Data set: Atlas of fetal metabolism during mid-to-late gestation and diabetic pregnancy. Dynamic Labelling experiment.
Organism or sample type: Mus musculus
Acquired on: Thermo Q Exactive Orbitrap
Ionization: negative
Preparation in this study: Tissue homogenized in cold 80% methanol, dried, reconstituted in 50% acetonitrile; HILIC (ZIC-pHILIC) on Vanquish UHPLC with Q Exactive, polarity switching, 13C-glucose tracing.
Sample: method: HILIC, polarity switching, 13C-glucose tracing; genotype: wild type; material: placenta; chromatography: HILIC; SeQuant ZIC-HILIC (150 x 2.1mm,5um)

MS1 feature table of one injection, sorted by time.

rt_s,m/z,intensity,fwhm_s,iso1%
640,131.0349,1.8e4,62,-
643,340.9466,1.3e5,17,-
643,402.0096,1.3e5,13,-
643,405.0272,1.2e5,13,-
643,274.9754,1.2e5,17,-
643,230.9852,1.1e5,17,-
643,175.0235,9.3e4,17,-
643,217.0151,9.2e4,13,-
643,427.0089,8.7e4,13,-
643,503.9576,8.0e4,13,-
643,380.9392,8.0e4,17,-
643,448.9910,6.7e4,13,-
643,293.9963,6.6e4,13,-
643,169.0104,6.3e4,17,-
643,332.9594,5.8e4,17,-
643,130.9972,5.7e4,17,-
643,525.9395,5.6e4,13,-
643,148.9818,4.7e4,17,-
643,157.0128,4.6e4,13,-
643,446.9108,4.4e4,17,-
643,354.9412,4.0e4,17,-
643,376.9232,4.0e4,13,-
643,154.9972,4.0e4,13,-
643,424.0257,3.1e4,13,-
643,310.9776,2.8e4,13,-
643,250.9566,2.7e4,13,-
643,468.8926,2.6e4,13,-
643,356.9205,2.3e4,13,-
643,386.0323,2.2e4,13,-
643,402.0434,2.2e4,13,-
643,547.9213,2.2e4,13,-
643,416.9159,1.9e4,13,-
643,552.8747,1.8e4,13,-
643,290.9495,1.6e4,13,-
643,396.9128,1.5e4,13,-
643,464.0176,1.4e4,13,-
643,137.0230,1.1e4,58,-
643,163.1116,9.0e3,27,-
643,127.0134,8.6e3,69,-
643,136.0390,7.9e3,79,-
643,97.0281,7.9e3,71,-
647,241.0109,1.9e4,20,-
650,286.0673,1.3e5,17,-
650,259.0216,6.6e4,20,-
650,116.9309,1.3e4,136,-
654,360.9697,1.7e5,20,-
654,740.1853,1.5e5,17,-
654,369.5888,9.7e4,14,-
654,260.8916,7.0e4,20,-
654,326.0596,5.6e4,13,-
654,237.8701,5.2e4,44,-
654,168.9894,4.6e4,17,-
654,238.9093,4.3e4,17,-
654,762.1672,2.9e4,17,-
654,354.8943,2.5e4,17,-
654,220.8987,2.3e4,24,-
654,382.9518,2.0e4,17,-
657,166.9737,9.7e4,21,-
657,286.9331,6.3e4,24,-
657,308.9150,4.0e4,24,-
657,132.9220,3.8e4,362,-
657,330.8968,3.0e4,28,-
657,246.0565,1.6e4,52,-
657,215.0550,1.1e4,59,-
657,145.0129,9.3e3,17,-
657,434.8539,7.0e3,17,-
661,156.9505,8.4e3,21,-
664,201.1345,1.5e5,21,-
667,368.9980,4.0e4,17,-
667,352.8605,1.4e4,55,-
667,141.0543,1.0e4,122,-
667,123.0186,9.5e3,31,-
667,198.0771,8.7e3,21,-
671,116.9321,1.5e4,268,-
671,156.9521,1.3e4,153,-
671,229.9178,9.7e3,55,-
671,224.0120,6.7e3,18,-
674,462.0656,4.1e4,14,-
674,286.8896,2.4e4,52,-
674,220.9174,2.0e4,167,-
678,189.1233,4.6e4,18,-
678,246.8971,2.2e4,52,-
678,180.9249,1.8e4,59,-
678,161.0918,1.5e4,24,-
678,453.9507,9.3e3,99,-
678,192.1017,7.9e3,25,-
678,359.8905,7.7e3,31,-
678,140.0452,7.7e3,28,-
678,299.2583,7.6e3,31,-
681,131.0812,1.2e5,28,-
681,116.9228,1.8e4,75,-
681,204.0325,1.7e4,18,-
681,208.9334,1.7e4,52,-
681,248.0225,1.3e4,14,-
681,110.9385,9.4e3,75,-
681,132.8988,7.3e3,18,-
681,159.1013,6.7e3,28,-
685,402.9937,1.0e5,17,-
685,601.0072,8.5e4,17,-
685,622.9890,6.7e4,17,-
685,136.8902,5.8e4,41,-
685,113.0230,3.6e4,21,-
685,175.0236,2.2e4,17,-
685,177.9018,9.0e3,21,-
685,210.9304,8.0e3,28,-
688,543.9636,1.5e5,17,-
688,114.9327,1.5e5,129,-
688,442.0156,1.3e5,17,-
688,192.9102,1.3e5,129,-
688,565.9454,1.0e5,17,-
688,196.9022,9.3e4,126,-
688,118.9255,7.8e4,139,-
688,99.9244,6.7e4,182,-
688,587.9273,6.3e4,17,-
688,273.8824,6.3e4,126,-
688,497.0638,6.0e4,13,-
688,362.0498,6.0e4,17,-
688,176.8941,4.4e4,129,-
688,609.9090,3.6e4,17,-
688,274.8799,2.7e4,129,-
688,244.8739,2.5e4,58,-
688,350.8593,2.5e4,62,-
688,135.8934,1.9e4,38,-
688,270.8878,1.7e4,52,-
688,143.9142,1.4e4,188,-
688,284.8664,1.2e4,106,-
688,145.0129,7.8e3,17,-
691,237.0984,1.8e4,17,-
691,94.0285,8.9e3,38,-
695,97.0281,8.7e3,24,-
695,117.0655,7.5e3,45,-
695,377.1411,6.9e3,31,-
699,307.9942,2.5e4,163,-
699,96.9869,1.6e4,442,-
699,105.0543,9.7e3,340,-
702,134.9717,2.8e4,129,-
702,229.9342,1.3e4,156,-
702,172.9914,7.3e3,50,-
702,157.0606,7.0e3,21,-
705,128.0703,6.3e4,17,-
705,187.1440,5.1e4,17,-
705,506.8301,1.7e4,109,-
705,153.0908,8.3e3,65,-
709,377.9817,8.3e4,122,-
709,166.0457,1.8e4,142,-
709,282.9102,1.3e4,156,-
709,145.9822,1.1e4,289,-
709,297.0461,1.1e4,204,-
709,197.9568,7.2e3,24,-
712,343.8953,3.1e4,119,-
712,523.9379,2.1e4,112,-
712,116.9228,1.9e4,176,-
712,258.9026,1.4e4,156,-
712,293.8980,1.4e4,160,-
712,499.9197,1.2e4,102,-
712,197.9018,1.2e4,106,-
712,359.8695,1.1e4,99,-
712,236.9206,1.1e4,102,-
712,386.8457,1.0e4,95,-
712,226.1076,8.9e3,92,-
712,272.9211,8.4e3,34,-
716,277.9239,7.0e4,163,-
716,171.9590,4.6e4,339,-
716,118.9313,2.0e4,74,-
716,156.9197,1.9e4,119,-
716,156.9538,1.9e4,85,-
716,361.0029,1.6e4,109,-
716,327.9841,1.5e4,417,-
716,413.9587,1.3e4,160,-
716,150.0295,9.7e3,58,-
716,368.8824,8.9e3,64,-
716,206.9102,8.5e3,61,-
716,219.9389,8.0e3,44,-
716,207.1379,6.3e3,34,-
719,312.9134,7.0e4,163,-
719,268.9237,7.0e4,163,-
719,417.9742,6.0e4,119,-
719,178.9018,3.9e4,132,-
719,483.9457,3.7e4,116,-
719,440.8591,3.6e4,116,-
719,416.8405,3.3e4,116,-
719,144.9740,3.2e4,109,-
719,138.9091,2.2e4,61,-
719,589.9097,2.1e4,78,-
719,210.0797,1.3e4,109,-
719,426.8578,1.1e4,99,-
719,460.8446,1.0e4,95,-
719,448.8372,9.0e3,92,-
722,400.8666,1.2e5,116,-
722,206.9488,1.1e5,378,-
722,310.8767,7.0e4,123,-
722,350.8692,4.9e4,123,-
722,321.0105,2.7e4,170,-
722,347.9866,2.1e4,123,-
722,194.9119,1.4e4,119,-
722,177.0908,1.3e4,661,-
722,194.8953,1.3e4,61,-
722,286.9243,1.2e4,92,-
722,116.0784,1.0e4,99,-
722,320.8738,9.1e3,54,-
